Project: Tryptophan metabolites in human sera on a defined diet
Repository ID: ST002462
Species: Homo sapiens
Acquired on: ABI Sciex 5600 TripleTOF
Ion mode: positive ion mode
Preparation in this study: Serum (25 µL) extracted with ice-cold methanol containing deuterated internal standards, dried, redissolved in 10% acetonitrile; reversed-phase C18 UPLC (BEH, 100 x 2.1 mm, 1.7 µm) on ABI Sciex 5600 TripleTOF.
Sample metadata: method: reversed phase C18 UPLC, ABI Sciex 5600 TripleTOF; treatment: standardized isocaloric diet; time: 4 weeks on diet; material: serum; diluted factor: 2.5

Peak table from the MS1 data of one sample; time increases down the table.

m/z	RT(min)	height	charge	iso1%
283.294	13.53	2.0e2	-	-
475.349	13.53	1.8e2	-	-
467.368	13.53	1.5e2	-	-
151.162	13.53	1.4e2	-	-
377.239	13.53	1.2e2	-	-
372.403	13.53	1.1e2	-	-
445.392	13.57	8.0e2	-	-
293.243	13.57	6.5e2	-	-
179.197	13.57	2.8e2	-	-
311.260	13.57	2.8e2	-	-
165.179	13.57	2.5e2	-	-
337.272	13.57	2.4e2	-	-
149.146	13.57	2.4e2	-	-
412.819	13.57	2.0e2	-	-
156.153	13.57	1.9e2	-	-
184.188	13.57	1.8e2	-	-
397.426	13.57	1.5e2	-	-
224.224	13.57	1.5e2	-	-
142.136	13.57	1.2e2	-	-
136.074	13.57	1.2e2	-	-
364.322	13.61	8.1e2	-	-
441.349	13.61	4.9e2	-	-
489.416	13.61	4.1e2	-	-
378.304	13.61	3.4e2	-	-
405.382	13.61	2.7e2	-	-
409.304	13.61	2.3e2	-	-
147.130	13.61	1.5e2	-	-
385.390	13.61	1.5e2	-	-
343.283	13.61	1.5e2	-	-
84.003	13.61	9.9e1	-	-
433.428	13.65	8.2e2	-	-
480.363	13.65	6.7e2	-	-
494.889	13.65	5.9e2	-	-
361.316	13.65	4.9e2	-	-
399.372	13.65	4.9e2	-	-
461.377	13.65	4.9e2	-	-
469.892	13.65	4.4e2	-	-
491.907	13.65	4.0e2	-	-
365.232	13.65	3.8e2	-	-
255.222	13.65	3.0e2	-	-
299.294	13.65	3.0e2	-	-
351.258	13.65	3.0e2	-	-
314.305	13.65	2.7e2	-	-
207.195	13.65	2.5e2	-	-
381.324	13.65	2.3e2	-	-
350.303	13.65	1.4e2	-	-
211.191	13.69	6.4e2	1	25
53.016	13.69	5.0e2	-	-
197.174	13.69	4.9e2	-	-
52.021	13.69	4.2e2	-	-
55.044	13.69	3.7e2	-	-
242.238	13.69	2.2e2	-	-
95.093	13.69	2.1e2	-	-
420.807	13.69	1.5e2	-	-
349.828	13.69	1.2e2	-	-
153.141	13.69	7.9e1	-	-
221.199	13.72	4.7e2	-	-
193.178	13.72	4.6e2	-	-
198.205	13.72	3.9e2	-	-
209.175	13.72	3.8e2	-	-
179.161	13.72	3.5e2	-	-
417.384	13.72	3.5e2	-	-
432.443	13.72	3.4e2	-	-
227.188	13.72	3.3e2	-	-
175.165	13.72	3.3e2	-	-
266.202	13.72	3.1e2	-	-
161.147	13.72	2.3e2	-	-
163.164	13.72	2.1e2	-	-
121.112	13.72	1.2e2	-	-
200.185	13.76	6.9e2	-	-
327.115	13.76	6.2e2	-	-
425.860	13.76	3.0e2	-	-
183.157	13.76	2.7e2	-	-
208.192	13.76	2.6e2	-	-
173.149	13.76	2.6e2	-	-
456.389	13.76	1.9e2	-	-
467.348	13.76	1.9e2	-	-
383.362	13.76	1.8e2	-	-
123.127	13.76	1.3e2	-	-
133.112	13.76	1.0e2	-	-
417.344	13.80	4.3e2	-	-
237.210	13.80	4.3e2	-	-
366.348	13.80	1.3e2	-	-
151.126	13.80	1.2e2	-	-
415.367	13.84	7.5e2	-	-
169.139	13.84	5.6e2	-	-
397.358	13.84	5.3e2	1	30
237.246	13.88	8.8e2	-	-
486.024	13.88	5.8e2	-	-
415.336	13.88	4.2e2	-	-
384.305	13.88	3.9e2	2	46
219.234	13.88	3.9e2	-	-
392.820	13.88	3.6e2	-	-
155.121	13.88	3.6e2	-	-
271.219	13.88	3.1e2	-	-
278.242	13.88	3.1e2	-	-
411.385	13.88	3.0e2	-	-
359.367	13.88	3.0e2	-	-
170.136	13.88	2.8e2	-	-
433.420	13.88	2.6e2	-	-
351.284	13.88	2.4e2	-	-
261.249	13.88	2.2e2	-	-
407.326	13.88	2.0e2	-	-
265.207	13.88	1.8e2	-	-
389.385	13.88	1.8e2	-	-
349.295	13.88	1.4e2	-	-
343.372	13.88	1.4e2	-	-
125.105	13.88	1.3e2	-	-
275.194	13.88	1.1e2	-	-
373.283	13.92	8.4e2	2	40
278.278	13.92	6.8e2	-	-
484.371	13.92	5.4e2	3	62
381.269	13.92	4.9e2	-	-
469.696	13.92	4.0e2	3	75
449.340	13.92	3.5e2	-	-
462.358	13.92	3.5e2	-	-
499.049	13.92	3.0e2	-	-
495.463	13.92	2.6e2	-	-
404.330	13.92	2.4e2	-	-
467.319	13.92	2.4e2	-	-
405.383	13.92	2.2e2	-	-
477.374	13.92	2.0e2	-	-
421.380	13.92	1.8e2	-	-
284.291	13.92	1.2e2	-	-
395.375	13.92	1.2e2	-	-
402.819	13.92	1.2e2	-	-
356.335	13.92	1.0e2	-	-
350.335	13.92	8.2e1	-	-
267.677	13.95	8.3e2	-	-
335.258	13.95	6.2e2	-	-
498.916	13.95	5.9e2	-	-
456.670	13.95	3.7e2	3	101
204.159	13.95	3.7e2	-	-
307.297	13.95	3.6e2	-	-
406.385	13.95	1.7e2	-	-
485.418	13.99	5.2e2	-	-
446.871	13.99	3.4e2	-	-
441.991	13.99	3.3e2	3	98
440.340	13.99	3.3e2	-	-
415.321	13.99	3.2e2	-	-
115.122	13.99	1.1e2	-	-
433.374	14.03	7.8e2	-	-
476.900	14.03	6.2e2	2	90
463.398	14.03	5.2e2	-	-
415.202	14.03	4.9e2	-	-
453.360	14.03	3.8e2	-	-
203.185	14.03	3.3e2	-	-
249.211	14.03	2.8e2	-	-
383.338	14.03	2.6e2	-	-
471.367	14.03	1.8e2	-	-
454.886	14.07	5.1e2	2	76
424.353	14.07	4.4e2	2	57
253.243	14.07	3.0e2	-	-
159.153	14.07	2.9e2	-	-
405.421	14.07	2.6e2	-	-
261.234	14.07	1.9e2	-	-
217.202	14.07	1.9e2	-	-
417.325	14.07	1.8e2	-	-
409.334	14.07	1.5e2	-	-
191.149	14.07	1.0e2	-	-
355.149	14.07	9.7e1	-	-
270.236	14.11	5.9e2	-	-
247.217	14.11	4.7e2	-	-
293.239	14.11	4.7e2	-	-
498.051	14.11	3.9e2	-	-
432.870	14.11	3.5e2	-	-
254.240	14.11	3.0e2	-	-
189.168	14.11	2.2e2	-	-
468.705	14.11	2.1e2	-	-
252.222	14.11	2.1e2	-	-
199.190	14.11	1.9e2	-	-
363.223	14.11	1.8e2	-	-
481.335	14.11	1.7e2	-	-
253.206	14.11	1.3e2	-	-
131.118	14.11	9.8e1	-	-
459.350	14.15	3.7e2	-	-
280.201	14.15	1.6e2	-	-
469.446	14.18	8.8e1	-	-
282.309	14.22	8.7e2	-	-
421.844	14.22	6.4e2	2	54
334.288	14.22	5.2e2	-	-
490.698	14.22	4.7e2	-	-
430.344	14.22	4.0e2	-	-
336.279	14.22	3.9e2	-	-
269.239	14.22	3.7e2	-	-
485.392	14.22	3.6e2	-	-
489.046	14.22	3.6e2	-	-
356.273	14.22	3.5e2	-	-
413.831	14.22	3.0e2	-	-
276.264	14.22	2.7e2	-	-
476.688	14.22	2.6e2	-	-
471.397	14.22	2.5e2	-	-
337.272	14.22	2.3e2	-	-
163.091	14.22	2.0e2	-	-
409.327	14.22	1.9e2	-	-
429.335	14.22	1.7e2	-	-
410.307	14.26	7.1e2	-	-
313.270	14.26	6.6e2	-	-
391.403	14.26	6.3e2	-	-
488.383	14.26	5.1e2	-	-
